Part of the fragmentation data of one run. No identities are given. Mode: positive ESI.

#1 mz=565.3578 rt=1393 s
563.2911 25
549.3605 10
547.3129 9
546.2659 11
545.2546 14
397.2521 11
306.1694 23
292.2483 14
291.2407 56
270.2953 10
269.1514 10
106.0708 12
105.0681 100
103.0485 10

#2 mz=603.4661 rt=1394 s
601.4011 7
585.3402 7
544.2946 6
472.2830 4
432.1686 4
365.1081 5
354.2614 15
335.2008 6
315.1867 6
314.2217 16
313.2222 70
292.2466 23
291.2407 100
105.0726 5

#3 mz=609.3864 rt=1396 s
609.3781 8
607.3770 4
373.2232 8
321.2400 5
317.2086 6
313.2191 6
292.2467 4
291.2489 19
269.1475 4
131.0814 4
121.0625 4
106.0647 5
105.0659 100
103.0410 4

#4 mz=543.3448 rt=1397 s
541.3853 100
541.1971 5
524.3213 5
507.2943 12
506.2982 9
488.2843 5
441.2614 5
408.2209 5
373.2159 7
353.2074 5
314.1647 5
119.0820 5
106.0738 10
105.0672 75

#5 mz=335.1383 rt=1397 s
335.1417 53
320.0944 6
319.2294 6
319.0534 5
301.2186 7
300.2052 7
299.2222 54
292.2645 8
291.2436 100
276.0044 6
273.2206 7
118.0560 9
104.0415 4
91.0417 4

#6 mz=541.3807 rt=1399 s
541.3813 100
539.3184 5
525.3226 4
524.3085 5
522.2823 3
507.2869 4
506.2891 19
488.2950 3
443.3644 5
313.1710 4
291.2339 3
147.0910 5
105.0665 20
103.0451 3

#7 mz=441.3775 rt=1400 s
439.2851 71
439.1075 43
426.3510 52
425.2991 63
423.2926 40
406.2811 63
384.1723 47
369.2833 100
340.3349 32
316.2770 42
123.0703 32
113.0965 39
107.0768 60
105.0646 54

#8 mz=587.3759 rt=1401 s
585.3539 3
571.2863 4
569.3886 6
551.4033 2
429.2220 4
373.2097 9
327.2082 3
309.1880 5
291.2531 7
269.1610 4
121.0579 3
106.0753 7
105.0666 100
103.0459 7

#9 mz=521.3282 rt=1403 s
519.3679 13
519.2794 8
488.3323 12
451.3873 8
429.3184 8
428.3121 45
385.2364 14
373.2091 13
357.2761 8
313.1756 8
120.0900 8
106.0723 12
105.0679 100
102.0474 10

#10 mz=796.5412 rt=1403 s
796.5467 100
780.5348 13
779.5082 18
762.5190 4
667.4051 3
608.5670 4
607.5602 5
606.5298 3
437.1187 3
348.1890 4
291.2316 4
277.2282 5
273.0977 4
99.0324 3

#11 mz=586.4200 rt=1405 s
586.4144 100
570.3864 15
569.3843 52
523.3719 7
430.2438 7
429.2307 21
385.2311 7
327.1918 8
291.2402 8
279.1510 7
273.2357 8
106.0702 13
105.0680 79
103.0389 31

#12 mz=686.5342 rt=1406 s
616.5010 13
615.4927 49
614.4934 100
596.4774 6
546.4349 6
490.3772 6
478.3743 9
450.3275 9
436.3082 8
422.2979 7
354.2413 7
342.2377 11
150.0600 6
105.0657 6

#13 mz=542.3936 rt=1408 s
542.3882 67
526.3566 23
525.3589 86
479.3441 9
423.3319 11
385.2031 50
373.2089 10
339.1913 17
323.1772 8
279.1495 7
273.2386 15
147.0814 8
105.0679 98
103.0365 100

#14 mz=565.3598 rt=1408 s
563.3193 12
548.3030 3
547.2928 6
546.3135 3
545.3106 4
477.4448 4
428.2372 3
373.2185 6
329.2003 3
291.2358 8
278.1433 6
106.0735 10
105.0670 100
103.0488 5

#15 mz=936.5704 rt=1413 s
921.5388 47
920.5497 68
534.2604 69
496.2893 67
495.2739 66
452.9541 51
422.3138 50
414.3072 65
381.2455 59
375.1569 47
356.2881 100
351.2219 47
107.0483 71
105.0682 72

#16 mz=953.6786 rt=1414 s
883.6340 16
882.6338 20
865.6202 30
864.6194 33
848.6244 22
847.6108 50
846.6172 100
816.6016 16
815.5741 24
814.5822 41
798.6073 16
771.6048 17
770.6103 17
123.1079 15

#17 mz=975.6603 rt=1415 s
975.6458 48
933.6633 27
932.6775 40
902.6503 18
901.6412 49
900.6478 100
899.6432 46
885.6682 38
884.6705 77
883.6567 61
882.6514 26
881.6482 15
866.6552 30
864.6297 11

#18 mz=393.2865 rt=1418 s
393.2901 100
391.2125 43
378.3284 40
350.2419 53
347.1752 51
332.1387 42
329.0984 42
314.2111 46
285.1984 40
159.1299 42
134.0940 41
133.0768 39
105.0698 69
103.0449 94

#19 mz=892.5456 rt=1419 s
787.5892 58
770.7418 55
551.5197 65
501.3549 60
467.1652 57
427.3250 48
407.3192 49
363.9341 50
323.0602 60
291.1630 46
149.1009 63
147.0815 67
109.0982 58
105.0665 100

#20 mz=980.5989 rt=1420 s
980.5977 100
965.5339 7
964.6003 10
963.5610 12
639.3945 5
562.2828 6
373.2072 9
265.1653 5
133.0894 5
132.0369 6
131.0831 7
117.0887 8
106.0814 8
105.0687 65

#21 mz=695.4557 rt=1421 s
695.4514 100
693.3842 2
680.5610 2
677.5112 1
620.4042 3
619.3868 5
551.3676 1
439.2268 3
383.2062 2
382.1907 2
381.1758 23
339.1541 1
305.1228 2
274.1371 2

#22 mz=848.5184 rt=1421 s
834.4767 19
833.4768 49
832.4932 41
831.5089 28
601.5489 13
479.2684 18
464.2502 19
445.3459 18
427.2600 15
397.2314 13
374.2289 18
299.2561 16
133.0937 12
105.0695 100

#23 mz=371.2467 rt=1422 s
371.2521 100
369.3716 10
369.2207 7
356.2383 1
355.2600 3
354.1768 2
337.2158 2
327.0718 1
325.3282 3
324.3275 6
299.1580 2
283.2682 1
119.0844 1
108.0500 1

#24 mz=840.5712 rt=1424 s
840.5737 100
825.5599 25
703.4009 16
497.3574 36
437.2321 14
435.1763 21
429.2808 14
425.3308 18
396.2335 26
393.2073 15
392.9898 15
370.2158 20
368.2311 25
277.2116 31

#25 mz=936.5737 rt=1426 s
620.5348 13
608.1916 11
592.2842 18
507.3206 10
471.3755 10
465.3996 11
373.2046 14
358.1609 11
300.1235 18
268.1434 10
265.0419 10
106.0678 45
105.0629 100
103.0681 11

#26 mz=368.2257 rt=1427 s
368.2224 100
366.3797 5
349.2896 7
335.2933 2
331.2681 2
324.3279 6
311.3020 3
309.9904 4
295.1457 2
289.0164 4
274.0099 3
273.2366 5
263.0076 8
106.9926 3

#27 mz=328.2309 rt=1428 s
326.3815 100
310.3643 15
310.2509 17
309.1894 18
295.2352 18
291.2038 16
279.0443 18
277.2015 14
269.0866 19
263.2069 27
262.1546 36
144.0773 15
105.0666 14
100.0675 19

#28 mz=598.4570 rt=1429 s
596.2640 20
595.4968 17
582.4161 52
581.4238 100
580.3612 17
547.3943 21
463.2093 15
445.2004 17
407.2970 23
332.2574 18
311.3046 33
293.1820 17
115.0705 15
107.0805 15

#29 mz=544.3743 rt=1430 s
529.3419 2
491.3014 2
417.2155 3
374.2882 4
373.2747 20
357.2673 5
356.2630 25
355.2619 100
337.2412 5
285.1729 2
119.0889 3
107.0817 3
105.0630 6

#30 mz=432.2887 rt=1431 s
416.2804 45
415.3049 22
414.2891 37
398.2667 27
396.2568 11
339.2638 14
292.1486 16
279.2247 14
278.1391 37
274.1472 13
261.1694 14
260.1581 100
132.0423 13
105.0694 13

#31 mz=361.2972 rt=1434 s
359.2370 32
343.2567 44
343.0732 15
342.2131 19
342.1015 22
326.2318 22
325.2704 14
302.2399 17
289.7000 19
164.1157 15
113.0945 14
107.0927 21
105.0305 100
103.0433 15

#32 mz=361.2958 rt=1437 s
359.3794 7
343.2564 32
343.0984 12
342.0988 16
324.2899 7
293.2262 7
163.0734 9
107.0821 9
106.0516 7
105.0283 100
104.0761 7
103.0442 12
92.0509 8
91.0422 10

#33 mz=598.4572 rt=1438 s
598.4554 100
596.3960 7
583.4376 7
582.4177 21
581.4316 72
483.2986 10
425.3021 10
390.2964 7
367.2723 11
331.2524 11
311.2934 10
309.2264 9
291.2101 11
157.1314 8

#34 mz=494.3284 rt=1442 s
492.3481 62
479.2954 53
477.3130 56
476.2934 52
455.3250 72
441.3353 77
359.1385 45
353.3213 48
351.2820 68
339.2581 100
321.2483 69
297.2108 52
287.1671 49
107.0797 48

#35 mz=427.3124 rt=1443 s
427.3118 23
425.2709 18
424.9985 22
408.9858 8
407.0024 11
363.0005 9
362.0048 31
361.0029 41
360.0045 100
358.9987 19
311.9959 16
284.9982 10
284.0059 17
282.9969 37

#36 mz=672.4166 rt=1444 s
672.4077 70
670.4011 7
657.3850 9
656.3868 46
655.3784 100
552.3182 16
551.3189 52
418.2487 8
374.2077 11
373.2190 33
313.1748 8
269.1503 8
106.0720 8
105.0657 74

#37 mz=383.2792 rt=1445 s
381.2227 48
366.3688 100
365.2197 19
364.1728 34
353.7197 28
351.2025 28
350.2861 20
349.2939 27
343.1425 30
338.1871 21
333.1746 42
295.2132 24
279.1305 24
95.0565 20

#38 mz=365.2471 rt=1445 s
365.2476 100
351.1424 2
350.1302 4
347.2325 2
337.1741 2
291.9815 2
278.9509 2
270.1899 4
269.1942 16
262.1289 2
132.0674 2
121.1007 2
105.0627 6
97.0571 19

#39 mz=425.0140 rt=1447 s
425.0113 30
406.9995 12
362.0001 13
361.0073 18
360.0060 100
358.9977 17
344.9832 4
325.0131 4
312.0029 9
310.9971 9
301.0105 8
284.0052 10
282.9992 50
268.0318 5

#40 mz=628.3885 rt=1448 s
628.3867 48
626.5641 11
626.4094 16
625.3975 34
612.3697 34
611.3643 87
508.2967 27
507.2985 85
403.2345 32
373.2163 24
313.1779 14
309.2033 13
133.0925 10
105.0683 100

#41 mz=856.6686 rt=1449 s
840.6863 27
803.5941 21
785.5857 32
768.5839 42
528.2936 34
468.3184 27
467.2977 100
436.2684 23
435.3048 22
425.0094 33
413.2850 50
410.2980 21
371.2450 23
353.2853 39

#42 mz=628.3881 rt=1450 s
628.3868 73
626.3907 23
625.3903 34
612.3496 40
611.3638 53
508.3016 36
507.2930 98
404.2357 23
403.2530 16
375.2117 15
373.2115 16
309.1985 18
105.0681 100
103.0477 16

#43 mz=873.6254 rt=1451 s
859.5942 22
858.5880 100
857.6080 92
715.3917 22
467.2917 86
432.2187 23
414.2858 33
413.2826 66
412.2782 78
342.1072 24
338.2549 42
334.2044 23
294.1555 38
111.0590 24

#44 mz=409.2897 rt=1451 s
409.2948 100
391.3275 37
374.2854 34
373.2766 70
357.2691 70
356.2641 48
355.2556 86
347.2455 32
293.1800 38
290.1190 35
273.1790 36
272.1614 92
146.0546 84
104.0471 37

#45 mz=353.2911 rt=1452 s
336.2680 45
334.2622 38
327.2087 40
311.1301 42
302.1467 58
295.2536 42
289.2070 48
280.2569 37
279.2346 100
275.0387 43
261.2159 36
260.1300 42
134.0825 53
105.0734 44

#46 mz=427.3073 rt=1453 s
425.0182 15
409.2823 15
409.0002 12
408.2391 13
406.9908 12
373.2776 14
361.9961 46
361.0046 36
360.0039 100
355.2682 14
311.9949 12
284.0051 13
282.9979 61
261.0775 15

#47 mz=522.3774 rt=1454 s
520.3620 52
504.3954 32
504.2635 30
399.2484 100
397.2316 28
386.2426 27
353.2198 27
313.2876 37
311.2501 24
296.1082 33
127.0700 28
124.0757 44
108.0379 27
91.0468 29

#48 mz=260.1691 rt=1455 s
260.1653 100
258.2438 31
161.0726 37
155.0867 34
143.1264 31
117.0615 53
116.0575 30
111.1105 28
105.0498 46
104.0467 48
103.0506 62
102.0402 28
96.0479 29
94.0593 34

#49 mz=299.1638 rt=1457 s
297.1870 56
283.1736 80
282.3019 60
282.1756 100
269.2398 71
267.9602 69
252.0072 58
120.0331 84
118.0989 91
115.0437 89
100.1167 71

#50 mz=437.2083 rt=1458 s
435.2904 17
418.2807 15
360.2111 9
357.2759 8
341.1311 10
308.1623 16
307.1689 100
306.1740 68
303.1386 9
292.1714 13
289.1645 46
288.1549 40
270.1369 21
122.0996 9

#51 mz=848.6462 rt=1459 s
832.5961 45
831.5549 18
488.8170 14
467.3593 14
457.2921 19
451.3115 16
421.2344 82
416.3257 15
400.2740 21
399.2480 100
351.2824 14
350.2711 17
349.2659 34
291.2181 18

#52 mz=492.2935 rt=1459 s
490.3140 29
389.3130 25
355.2170 25
353.3123 67
342.2267 24
315.1782 25
250.1103 41
243.1727 63
187.1221 45
158.0653 100
146.0288 26
120.0415 22
96.0390 41
95.0413 20

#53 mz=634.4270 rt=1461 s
634.4360 100
632.4127 59
618.2903 31
616.3829 54
615.4023 54
539.4341 31
457.2979 39
399.2923 38
397.2518 46
341.2553 31
339.1903 34
336.2634 31
317.2053 57
291.2340 74

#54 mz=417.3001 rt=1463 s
415.3104 15
365.3158 9
358.2870 18
357.2787 100
339.2802 8
311.2430 5
301.2358 5
295.2329 12
277.2149 13
119.0791 8
109.0907 5
107.0834 8
105.0711 9
95.0715 7

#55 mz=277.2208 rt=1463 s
261.7661 6
260.1753 11
259.1965 9
258.1748 100
162.0898 21
161.1176 22
135.1112 21
119.0824 15
116.0542 23
105.0264 23
95.0979 22
94.0607 17
93.0649 15
91.0468 22

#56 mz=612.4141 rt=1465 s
610.3939 78
609.3679 82
559.3825 43
473.2612 29
469.3311 33
457.2913 35
393.2584 34
353.2227 37
335.2593 41
317.2015 100
291.2293 60
279.1680 39
121.0631 31
103.0545 29

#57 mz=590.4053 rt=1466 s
588.3638 40
587.3708 18
573.3754 30
457.2996 87
424.2723 22
415.2376 20
353.2031 24
336.2456 21
335.2484 24
317.2184 22
308.1230 20
292.2290 23
291.2332 100
133.0803 25

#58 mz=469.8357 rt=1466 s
468.3320 100
467.2960 94
454.6744 56
453.3220 70
452.2688 68
451.3266 51
441.3264 50
436.3496 46
419.2997 48
417.2967 56
410.1702 43
282.2750 41
107.1047 45
105.0606 70

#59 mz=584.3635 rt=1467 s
582.3597 6
568.3451 18
567.3262 29
550.3923 9
465.2743 6
464.2710 31
463.2689 100
373.2110 6
360.2086 9
359.2124 49
329.2064 7
313.2765 6
269.1517 7
105.0658 59

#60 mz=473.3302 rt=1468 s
473.3311 22
471.2791 12
457.3027 6
454.3285 6
432.2790 5
414.3095 38
413.2999 100
411.3137 6
355.9540 7
315.2276 8
147.1345 7
131.0845 5
105.0620 7
97.0624 8

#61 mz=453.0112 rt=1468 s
453.0091 39
436.9924 19
435.9847 16
434.9957 88
358.2797 28
357.2780 100
335.9570 8
334.9783 10
333.9691 72
315.9596 25
287.9660 16
272.9409 26
271.9394 12
257.9110 24

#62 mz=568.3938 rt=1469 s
566.2842 26
548.3371 32
547.3528 28
537.3040 26
513.3844 26
433.2640 28
335.2472 47
317.2650 26
309.1882 34
291.2243 100
132.0476 49
121.0493 27
107.0914 60
91.0470 50

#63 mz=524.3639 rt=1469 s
522.4635 34
522.3052 64
521.4417 48
506.3076 50
443.3408 42
441.3267 44
426.3439 41
425.3366 47
394.2945 32
353.2446 42
335.2609 47
325.2778 62
291.2307 100
96.0409 47

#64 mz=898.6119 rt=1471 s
882.6067 45
828.6091 50
716.3504 57
619.1744 42
575.5167 48
534.2780 45
495.3198 62
448.3291 53
428.4051 100
427.2631 55
399.2523 46
392.1588 55
364.1291 100
292.2343 49

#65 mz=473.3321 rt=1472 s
471.2260 16
457.3202 10
456.3370 18
455.2837 19
414.3141 42
413.3044 100
395.2685 9
338.3386 66
335.1189 10
315.2238 16
297.1743 12
279.2181 10
122.1058 12
95.0757 23

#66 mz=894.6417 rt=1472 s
881.6202 45
880.5165 53
552.2458 51
496.3285 43
495.3104 100
429.4019 63
424.3189 51
395.1309 46
360.0855 40
343.2073 40
327.0963 42
321.2190 40
311.1180 70
285.1922 48

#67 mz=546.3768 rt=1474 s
544.3145 43
527.3575 22
459.3019 19
403.2317 37
377.2071 15
335.2567 29
309.1921 35
293.2257 16
292.2341 35
291.2322 100
273.2373 15
133.0897 19
121.0622 35
120.0351 15

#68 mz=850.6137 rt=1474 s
850.6104 62
837.5758 21
836.6049 12
835.6179 21
834.5693 31
717.3471 9
477.9757 10
476.9789 53
476.1500 11
475.9804 72
474.9827 100
446.2463 9
358.2247 9
121.0668 14

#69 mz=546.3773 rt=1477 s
544.3649 17
544.3224 16
527.3553 34
403.2596 17
353.2089 16
335.2557 27
327.1982 18
317.2533 22
292.2375 28
291.2302 100
133.0825 25
121.0612 42
107.0480 21
93.0589 15

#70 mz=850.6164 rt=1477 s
836.6114 16
835.5682 17
834.5995 28
833.5948 42
818.4908 19
799.4828 23
781.4707 29
476.9739 35
475.9818 27
474.9986 100
442.2199 20
439.3504 26
424.1927 19
403.1833 19

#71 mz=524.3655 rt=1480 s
522.4246 36
353.2086 27
335.2553 20
327.1985 17
317.2524 10
309.1958 12
299.1779 15
292.2281 23
291.2274 100
283.1774 10
273.2120 11
133.0923 17
121.0638 32
105.0679 18

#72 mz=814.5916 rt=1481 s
814.5816 59
799.5712 47
798.5590 74
780.5561 34
762.5433 72
761.5387 52
744.5232 53
743.5191 49
371.2634 39
356.2654 64
355.2539 100
354.2556 45
353.2438 97
335.2362 52

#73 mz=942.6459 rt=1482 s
926.6348 68
568.1986 51
527.3403 41
517.3109 82
516.2990 100
475.2688 34
474.2805 47
473.2614 77
456.2629 83
451.2607 34
368.1585 58
281.0392 33
269.1263 37
91.0475 44

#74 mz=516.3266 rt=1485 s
514.3571 3
498.2946 4
480.3524 3
475.2688 5
474.2663 29
473.2608 100
456.2549 9
455.2585 28
393.2870 3
387.2332 3
379.2564 3
367.3165 4
353.3017 3
121.0552 4

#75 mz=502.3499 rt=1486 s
483.3286 9
397.2458 9
353.2213 9
336.2450 8
335.2591 16
317.2517 8
292.2338 17
291.2333 100
289.2156 9
279.1529 14
273.2177 10
133.0863 10
121.0630 29
105.0623 17

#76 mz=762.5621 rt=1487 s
762.5582 100
760.5787 5
749.4988 9
747.5500 3
746.5204 10
745.5322 22
591.3439 3
441.2937 1
397.2525 2
353.2166 3
309.1877 3
291.2267 5
287.2519 3
133.0895 1

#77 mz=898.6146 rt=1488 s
883.5748 44
882.5496 81
793.6299 37
763.3680 37
706.5623 41
582.2947 36
494.2938 100
466.2136 37
409.2874 57
385.2572 51
380.2194 46
339.2093 42
292.2342 36
291.2255 81

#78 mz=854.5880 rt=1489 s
840.5222 21
839.5524 35
838.5605 100
837.5506 24
724.4802 18
568.6632 16
513.2692 17
486.3053 24
397.2599 20
354.2260 17
335.2720 34
292.2456 20
135.1172 16
121.0768 21

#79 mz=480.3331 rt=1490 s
429.3346 43
411.3228 100
369.3141 37
351.3014 77
341.2968 33
309.1904 15
292.2378 21
291.2347 66
271.1951 17
133.0835 17
121.0615 21
105.0701 19
103.0467 24
91.0486 23

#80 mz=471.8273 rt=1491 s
470.2872 70
456.3428 61
454.2717 76
453.3240 85
437.3178 73
431.1851 55
339.2118 56
320.0884 100
313.1424 52
302.2235 52
299.2360 69
292.2006 52
291.2191 63
133.1022 68

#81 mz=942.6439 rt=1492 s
942.6428 50
927.5952 55
926.6193 74
861.5175 24
539.3340 24
535.1866 23
512.2401 23
487.3762 38
482.4029 84
429.3479 28
416.1313 22
335.2676 25
292.2554 25
291.2282 100

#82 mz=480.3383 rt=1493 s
429.3377 80
412.3301 23
411.3235 100
369.3087 28
352.3047 13
351.3055 57
309.1970 14
292.2389 14
291.2325 83
133.0840 19
121.0625 39
107.0718 12
105.0653 18
91.0479 19

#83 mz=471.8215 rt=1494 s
454.3244 41
453.3572 34
434.2475 27
431.1945 33
421.3195 31
334.1662 34
313.2050 29
313.1133 30
301.1660 27
299.2267 29
291.2303 100
123.0763 40
121.0577 28
105.0641 45

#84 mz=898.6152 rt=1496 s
884.5733 32
883.5753 72
882.5848 54
495.3094 57
494.3187 100
399.2455 33
397.2617 24
353.3047 54
332.2917 27
331.2812 63
293.2280 24
292.2417 64
291.2098 33
133.0876 23

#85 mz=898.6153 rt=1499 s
884.5820 31
883.6020 100
882.5944 43
531.3463 16
494.3441 25
353.3165 13
353.2258 14
332.2857 19
331.2765 42
313.2668 34
309.2056 12
293.2278 15
292.2343 66
291.2269 64

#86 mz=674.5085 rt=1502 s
674.5066 100
661.4521 34
659.4700 4
658.4800 30
657.4771 51
535.3038 3
504.2968 3
503.3118 11
397.2524 3
353.2086 4
335.2641 4
309.1927 5
291.2296 3
287.2538 6

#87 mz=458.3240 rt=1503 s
456.2698 34
335.2550 17
317.2445 16
316.1852 24
315.1749 59
300.1191 45
299.1890 16
292.2320 27
291.2317 100
289.2392 17
133.0796 26
121.0644 60
105.0658 27
103.0465 26

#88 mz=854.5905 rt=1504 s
854.5806 100
840.5718 5
839.5581 18
838.5587 56
837.5609 11
750.5034 3
529.3552 3
423.3184 3
397.2426 4
353.2167 4
292.2346 11
291.2338 19
133.0916 6
121.0635 9

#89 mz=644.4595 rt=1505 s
644.4612 100
642.4672 5
629.4481 4
628.4315 10
627.4426 29
473.2583 13
459.2769 8
455.3406 6
437.3311 3
367.2135 4
301.1359 4
295.1666 4
287.2547 7
103.0343 18

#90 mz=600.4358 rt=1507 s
600.4349 100
598.4637 5
585.4061 4
584.4086 20
583.4075 49
537.4075 5
429.2317 24
383.2326 11
375.3074 4
367.1925 5
323.1789 6
287.2517 17
279.1443 4
103.0346 41

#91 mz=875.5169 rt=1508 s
875.5116 100
860.5535 59
577.4713 62
555.2183 52
552.4863 74
551.4814 56
529.3139 52
474.3765 53
451.1323 55
449.3741 51
431.2990 87
428.2121 65
375.2318 51
247.0334 60

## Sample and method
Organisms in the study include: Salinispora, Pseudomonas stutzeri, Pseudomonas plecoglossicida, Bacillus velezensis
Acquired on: micrOTOF-Q II
Preparation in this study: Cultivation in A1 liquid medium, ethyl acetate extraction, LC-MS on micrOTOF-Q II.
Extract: ethyl acetate
Material: culture extract
Medium: A1 liquid medium
Study: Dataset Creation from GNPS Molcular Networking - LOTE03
